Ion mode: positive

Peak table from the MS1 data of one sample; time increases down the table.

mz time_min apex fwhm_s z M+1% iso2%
149.958 0.72 2.7e1 4 - - -
828.809 0.72 2.6e1 2 - - -
927.836 0.72 2.4e1 4 - - -
336.927 0.72 2.2e1 4 - - -
369.878 0.72 2.1e1 3 - - -
811.843 0.72 2.1e1 3 - - -
885.300 0.72 2.0e1 3 - - -
856.814 0.72 1.8e1 4 - - -
986.293 0.72 1.6e1 3 2 121 -
100.027 0.73 7.2e1 5 - - -
555.862 0.73 6.8e1 3 - - -
556.873 0.73 6.7e1 5 - - -
674.829 0.73 6.4e1 4 - - -
756.851 0.73 5.7e1 3 - - -
141.966 0.73 4.9e1 4 - - -
256.945 0.73 4.9e1 4 - - -
681.837 0.73 4.5e1 3 - - -
442.886 0.73 4.5e1 4 - - -
263.938 0.73 4.4e1 3 - - -
242.006 0.73 3.2e1 3 - - -
842.839 0.73 3.0e1 4 - - -
501.881 0.73 2.6e1 4 - - -
637.826 0.73 2.4e1 3 - - -
957.804 0.73 1.8e1 3 - - -
265.020 0.74 1.7e1 2 - - -
358.840 0.78 7.4e1 3 - - -
276.876 0.78 7.1e1 3 - - -
120.068 0.85 7.0e1 4 - - -
131.057 0.85 6.6e1 3 - - -
134.051 0.85 6.2e1 6 - - -
472.867 0.85 4.8e1 3 - - -
252.981 0.86 5.2e1 3 - - -
203.056 0.87 6.7e1 4 - - -
177.066 0.87 5.5e1 3 - - -
513.127 0.89 3.4e1 2 - - -
120.070 0.91 3.9e1 7 - - -
271.087 0.92 6.9e1 3 - - -
527.161 0.92 6.7e1 3 - - -
514.132 0.92 6.4e1 4 - - -
885.265 0.92 6.1e1 3 - - -
1209.380 0.92 5.3e1 2 - - -
652.239 0.92 5.2e1 3 - - -
603.159 0.92 3.2e1 2 - - -
115.044 0.92 2.5e1 5 - - -
712.710 0.92 2.4e1 3 - - -
649.204 0.93 7.1e1 3 - - -
259.091 0.93 5.5e1 2 - - -
677.193 0.93 5.5e1 3 - - -
146.096 0.93 5.4e1 3 - - -
152.063 0.93 4.3e1 3 - - -
1227.385 0.93 3.7e1 3 1 68 -
645.166 0.93 2.3e1 5 - - -
643.179 0.94 7.4e1 3 - - -
712.201 0.94 6.1e1 3 1 53 -
1749.557 0.94 5.7e1 3 - - -
541.139 0.94 5.3e1 5 - - -
618.244 0.94 4.9e1 2 - - -
835.274 0.94 4.9e1 3 2 96 -
109.033 0.94 3.5e1 3 - - -
832.296 0.94 2.6e1 3 - - -
631.159 0.94 2.2e1 4 - - -
1055.324 0.94 2.1e1 2 - - -
134.049 0.95 5.2e1 9 - - -
247.055 0.95 4.8e1 5 - - -
696.730 0.95 4.4e1 3 - - -
558.093 0.95 4.2e1 5 - - -
525.671 0.95 3.0e1 2 - - -
1543.366 0.96 5.0e1 3 1 59 -
448.170 0.96 4.3e1 4 - - -
777.133 0.96 3.6e1 4 - - -
478.153 0.96 2.2e1 4 - - -
776.119 0.96 4.2e1 8 - - -
797.138 0.97 6.8e1 4 - - -
1201.260 0.97 5.6e1 4 - - -
1202.242 0.97 2.8e1 6 - - -
841.231 0.97 1.9e1 5 - - -
623.070 0.98 6.6e1 4 - - -
275.999 0.98 3.5e1 4 - - -
157.018 0.98 1.8e1 3 - - -
280.953 0.99 5.2e1 3 - - -
169.019 0.99 4.9e1 5 - - -
455.120 0.99 3.7e1 5 - - -
227.024 0.99 3.5e1 4 - - -
116.037 0.99 1.5e1 6 - - -
463.073 1.00 2.8e1 4 - - -
519.003 1.00 2.5e1 8 - - -
995.064 1.00 1.7e1 3 - - -
116.076 1.01 2.3e1 5 - - -
210.947 1.01 1.9e1 6 - - -
837.138 1.01 4.7e1 8 - - -
247.044 1.01 4.5e1 2 - - -
455.020 1.01 2.6e1 8 - - -
219.031 1.01 2.4e1 8 - - -
264.031 1.01 2.0e1 5 - - -
495.030 1.02 3.2e1 6 - - -
874.082 1.02 2.3e1 3 - - -
414.054 1.02 2.0e1 5 - - -
325.120 1.03 4.1e1 6 - - -
433.027 1.03 2.6e1 5 - - -
396.037 1.04 6.3e1 14 - - -
127.044 1.04 4.9e1 6 - - -
531.064 1.04 3.2e1 3 - - -
836.148 1.04 3.1e1 4 - - -
145.052 1.04 2.5e1 7 - - -
279.051 1.05 3.3e1 6 - - -
175.120 1.05 1.7e1 5 - - -
495.019 1.06 3.7e1 6 - - -
123.053 1.06 2.4e1 5 - - -
494.021 1.06 2.3e1 9 - - -
486.050 1.06 2.3e1 5 - - -
163.061 1.06 1.7e1 5 - - -
397.044 1.07 3.1e1 11 - - -
265.015 1.07 1.9e1 5 - - -
275.995 1.07 4.5e1 6 - - -
265.025 1.09 2.2e1 5 - - -
433.027 1.10 2.2e1 4 - - -
275.998 1.12 3.6e1 4 - - -
361.967 1.12 3.1e1 3 - - -
113.970 1.12 1.7e1 4 - - -
189.048 1.12 1.6e1 6 - - -
277.039 1.13 6.9e1 6 - - -
277.979 1.14 6.3e1 4 - - -
130.055 1.14 5.3e1 3 - - -
230.997 1.16 2.6e1 5 - - -
247.047 1.17 3.5e1 4 - - -
205.955 1.17 2.0e1 10 - - -
139.041 1.18 2.5e1 5 - - -
543.137 1.18 4.6e1 3 - - -
189.043 1.19 1.9e1 6 - - -
129.022 1.20 2.6e1 4 - - -
127.044 1.21 2.8e1 8 - - -
363.007 1.22 4.2e1 3 - - -
141.964 1.22 3.2e1 18 - - -
139.006 1.22 2.4e1 3 - - -
130.972 1.22 1.8e1 5 - - -
277.117 1.23 3.6e1 3 - - -
158.965 1.23 2.2e1 12 - - -
157.014 1.23 2.6e1 4 - - -
113.967 1.24 2.0e1 9 - - -
150.064 1.26 2.3e1 6 - - -
396.036 1.28 3.0e1 4 - - -
127.041 1.28 2.3e1 8 - - -
128.954 1.28 2.2e1 15 - - -
515.130 1.28 1.8e1 4 - - -
514.134 1.29 4.9e1 4 - - -
145.054 1.29 1.6e1 6 - - -
152.060 1.30 5.5e1 4 - - -
460.203 1.31 3.6e1 5 - - -
101.026 1.31 2.0e1 3 - - -
136.066 1.32 5.8e1 3 - - -
112.054 1.32 3.8e1 2 - - -
246.151 1.32 2.6e1 3 - - -
115.042 1.32 2.2e1 5 - - -
261.056 1.33 3.0e1 5 - - -
189.044 1.33 1.8e1 8 - - -
437.986 1.34 3.7e1 6 - - -
124.045 1.34 2.9e1 3 - - -
589.080 1.34 2.1e1 5 - - -
393.990 1.35 4.3e1 6 - - -
263.026 1.36 4.7e1 6 - - -
230.998 1.36 3.6e1 6 - - -
113.970 1.37 2.2e1 3 - - -
158.965 1.37 2.1e1 10 - - -
201.967 1.37 1.6e1 5 - - -
268.967 1.38 1.7e1 5 - - -
104.056 1.39 3.6e1 5 - - -
246.992 1.40 2.8e1 3 - - -
417.956 1.40 2.0e1 3 - - -
145.015 1.40 1.9e1 3 - - -
401.953 1.41 4.2e1 6 - - -
435.965 1.41 4.1e1 5 - - -
141.966 1.41 2.6e1 7 - - -
453.975 1.41 2.5e1 9 - - -
175.028 1.42 4.6e1 12 - - -
408.006 1.42 2.4e1 7 - - -
465.993 1.42 1.7e1 4 - - -
345.977 1.42 1.6e1 3 - - -
269.977 1.43 4.4e1 7 - - -
399.956 1.43 1.7e1 4 - - -
419.965 1.44 6.2e1 6 - - -
113.029 1.45 3.4e1 5 - - -
291.965 1.47 1.9e1 4 - - -
143.038 1.49 5.7e1 5 - - -
125.028 1.49 4.4e1 3 - - -
141.022 1.49 4.3e1 5 - - -
462.989 1.49 4.1e1 3 - - -
405.991 1.49 3.7e1 4 - - -
187.025 1.49 2.0e1 4 - - -
431.958 1.49 1.7e1 3 - - -
450.983 1.50 5.5e1 5 - - -
222.068 1.50 5.2e1 3 - - -
113.026 1.50 5.1e1 3 - - -
227.019 1.50 3.7e1 4 - - -
247.137 1.50 2.3e1 4 - - -
201.959 1.50 2.1e1 6 - - -
147.036 1.51 3.6e1 4 - - -
189.128 1.51 3.0e1 5 - - -
187.110 1.51 3.0e1 5 - - -
111.010 1.52 7.6e1 4 - - -
409.026 1.52 7.0e1 3 - - -
157.017 1.52 6.6e1 6 - - -
248.034 1.52 3.0e1 3 - - -
289.985 1.52 1.6e1 5 - - -
215.023 1.53 4.8e1 5 - - -
683.929 1.53 2.2e1 5 - - -
673.185 1.54 6.7e1 5 - - -
263.961 1.54 3.4e1 4 - - -
391.018 1.54 1.6e1 5 - - -
229.160 1.55 5.4e1 5 - - -
148.065 1.55 2.2e1 3 - - -
175.112 1.56 2.2e1 5 - - -
568.143 1.56 2.1e1 3 - - -
589.074 1.57 1.7e1 2 - - -
256.136 1.60 2.9e1 8 - - -
148.067 1.60 2.2e1 4 - - -
246.149 1.62 1.8e1 8 - - -
228.971 1.63 3.2e1 8 - - -
128.956 1.63 3.0e1 13 - - -
104.110 1.64 1.9e1 8 - - -
121.069 1.69 1.6e1 7 - - -
170.086 1.70 3.5e1 7 - - -
141.963 1.73 5.9e1 19 - - -
275.994 1.76 1.8e1 4 - - -
143.965 1.77 2.6e1 9 - - -
130.969 1.78 3.2e1 8 - - -
121.067 1.78 2.4e1 7 1 8 -
538.133 1.81 5.3e1 3 - - -
696.084 1.81 5.2e1 4 - - -
556.140 1.81 2.0e1 6 - - -
338.107 1.81 1.9e1 3 - - -
130.973 1.82 2.8e1 18 - - -
277.071 1.83 1.8e1 5 - - -
229.158 1.85 6.8e1 7 - - -
189.964 1.85 3.6e1 4 - - -
416.024 1.85 2.9e1 2 - - -
147.048 1.87 7.2e1 6 - - -
241.163 1.87 5.0e1 7 - - -
219.136 1.87 4.2e1 3 - - -
205.123 1.87 3.1e1 4 - - -
275.020 1.87 2.5e1 5 - - -
269.170 1.88 6.6e1 5 - - -
166.065 1.88 6.2e1 4 1 13 -
119.052 1.88 5.4e1 4 - - -
666.086 1.88 5.2e1 3 - - -
538.139 1.88 4.5e1 4 - - -
667.076 1.88 3.7e1 4 - - -
148.059 1.88 2.7e1 6 - - -
275.568 1.88 2.0e1 3 - - -
152.064 1.89 4.6e1 3 - - -
189.959 1.89 3.4e1 4 - - -
298.567 1.89 3.0e1 4 - - -
217.959 1.89 3.5e1 5 - - -
269.569 1.89 2.3e1 2 - - -
279.106 1.89 2.0e1 3 - - -
259.052 1.89 1.8e1 2 - - -
361.012 1.89 1.6e1 6 - - -
241.157 1.90 4.5e1 5 - - -
205.043 1.91 1.7e1 5 - - -
170.048 1.92 4.4e1 4 - - -
142.056 1.93 1.6e1 6 - - -
130.969 1.94 3.8e1 8 - - -
158.967 1.94 6.9e1 8 - - -
462.259 1.95 3.8e1 2 - - -
247.134 1.99 3.7e1 2 - - -
311.129 1.99 2.0e1 2 - - -
186.965 2.00 2.3e1 8 - - -
128.957 2.00 3.2e1 3 - - -
233.156 2.01 4.7e1 3 - - -
116.074 2.02 4.6e1 5 - - -
288.210 2.02 3.4e1 4 - - -
258.153 2.03 4.1e1 6 - - -
133.109 2.05 5.9e1 4 - - -
241.160 2.09 2.9e1 3 - - -
239.108 2.09 2.3e1 4 - - -
326.184 2.09 2.2e1 3 - - -
184.066 2.11 3.1e1 3 - - -
347.132 2.11 3.0e1 3 - - -
111.024 2.14 2.1e1 4 - - -
130.969 2.15 4.6e1 7 - - -
422.115 2.15 3.7e1 4 - - -
203.145 2.16 3.9e1 3 - - -
338.077 2.18 1.6e1 4 - - -
221.099 2.19 1.7e1 5 - - -
568.149 2.20 6.0e1 5 - - -
481.120 2.20 3.5e1 4 - - -
186.962 2.21 2.6e1 10 - - -
150.060 2.22 6.7e1 4 - - -
269.119 2.24 4.4e1 3 - - -
268.115 2.26 1.7e1 4 - - -
160.082 2.27 5.0e1 4 - - -
151.100 2.27 2.4e1 4 - - -
296.130 2.27 4.4e1 2 - - -
111.020 2.27 1.8e1 6 - - -
145.938 2.27 1.7e1 10 - - -
307.086 2.27 1.7e1 6 - - -
323.068 2.27 1.6e1 4 - - -
538.132 2.29 6.5e1 3 - - -
193.105 2.29 1.6e1 3 - - -
303.152 2.30 1.7e1 4 - - -
243.058 2.32 2.2e1 4 - - -
440.209 2.32 1.8e1 2 - - -
189.128 2.33 6.8e1 3 - - -
128.955 2.33 4.6e1 29 - - -
388.224 2.33 3.5e1 3 - - -
346.205 2.33 1.9e1 3 - - -
283.135 2.33 5.9e1 3 - - -
374.113 2.35 3.1e1 4 - - -
286.147 2.35 2.2e1 5 - - -
143.041 2.36 1.7e1 7 - - -
141.963 2.37 5.1e1 21 - - -
314.189 2.37 2.4e1 7 - - -
203.062 2.38 2.7e1 9 - - -
215.144 2.38 2.7e1 11 - - -
271.080 2.38 1.9e1 5 - - -
186.964 2.39 3.0e1 21 - - -
158.009 2.40 2.2e1 8 - - -
179.052 2.42 4.0e1 10 - - -
121.089 2.42 2.4e1 3 - - -
328.201 2.42 2.0e1 4 - - -
321.101 2.43 5.8e1 4 - - -
187.066 2.43 1.6e1 4 - - -
169.054 2.44 3.1e1 5 - - -
138.060 2.44 1.7e1 3 - - -
116.073 2.49 3.3e1 3 - - -
286.181 2.50 6.3e1 3 - - -
321.045 2.50 2.9e1 4 - - -
247.970 2.51 5.7e1 4 - - -
189.963 2.51 4.5e1 3 - - -
171.028 2.52 2.4e1 4 - - -
131.052 2.55 7.2e1 2 - - -
215.147 2.55 1.6e1 5 - - -
452.174 2.56 4.9e1 3 - - -
137.061 2.59 7.3e1 4 - - -
745.388 2.59 2.6e1 5 - - -
348.183 2.59 2.3e1 2 - - -
338.106 2.60 6.0e1 7 - - -
344.092 2.60 4.1e1 3 - - -
362.198 2.61 2.7e1 4 - - -
295.136 2.61 2.0e1 3 - - -
368.108 2.62 7.2e1 3 - - -
206.053 2.62 3.3e1 3 - - -
370.002 2.64 6.9e1 3 - - -
317.190 2.64 4.1e1 4 - - -
252.080 2.64 2.6e1 2 - - -
155.037 2.65 3.8e1 4 - - -
261.047 2.66 3.5e1 4 - - -
217.110 2.66 2.2e1 2 - - -
249.132 2.66 4.5e1 3 - - -
195.125 2.66 3.5e1 3 - - -
382.176 2.66 2.8e1 3 - - -
171.071 2.67 2.3e1 3 - - -
158.009 2.68 2.6e1 6 - - -
165.058 2.68 1.9e1 5 - - -
441.150 2.70 5.8e1 4 - - -
132.103 2.72 1.7e1 4 - - -
331.199 2.72 1.6e1 6 - - -
251.081 2.73 1.8e1 5 - - -
279.137 2.74 6.0e1 3 - - -
246.150 2.77 4.2e1 3 - - -
229.128 2.77 1.8e1 2 - - -
158.082 2.77 1.8e1 6 - - -
219.055 2.78 5.8e1 3 - - -
243.142 2.78 2.3e1 4 - - -
159.037 2.78 1.7e1 3 - - -
516.241 2.79 3.1e1 4 - - -
111.022 2.81 2.7e1 13 - - -
128.955 2.82 5.5e1 62 - - -
417.242 2.82 1.8e1 3 - - -
346.202 2.83 2.6e1 4 - - -
219.055 2.85 6.1e1 2 - - -
141.963 2.88 4.4e1 19 - - -
128.952 2.89 4.8e1 4 - - -
235.151 2.90 6.9e1 2 - - -
360.217 2.90 3.9e1 3 - - -
288.194 2.90 2.2e1 4 - - -
350.069 2.93 6.9e1 4 - - -
135.105 2.93 7.2e1 3 - - -
243.140 2.93 6.7e1 2 - - -
335.113 2.93 6.3e1 3 - - -
342.218 2.93 3.6e1 2 - - -
229.158 2.94 3.7e1 7 - - -
111.020 2.98 2.8e1 2 - - -
359.233 2.98 2.4e1 4 - - -
158.006 3.00 2.1e1 18 - - -
111.022 3.02 3.2e1 5 - - -
111.986 3.02 2.0e1 10 - - -
186.962 3.04 4.1e1 16 - - -
217.076 3.04 2.9e1 2 - - -
136.067 3.05 1.8e1 4 - - -
502.126 3.07 5.7e1 3 - - -
158.008 3.09 1.7e1 3 - - -
111.020 3.11 2.7e1 6 - - -
379.148 3.12 2.6e1 3 - - -
116.073 3.12 1.8e1 6 - - -
332.190 3.15 3.1e1 2 - - -
130.971 3.16 5.7e1 86 - - -
186.960 3.16 3.2e1 3 - - -
128.953 3.17 5.0e1 8 - - -
288.198 3.17 2.1e1 3 - - -
146.062 3.20 5.0e1 3 - - -
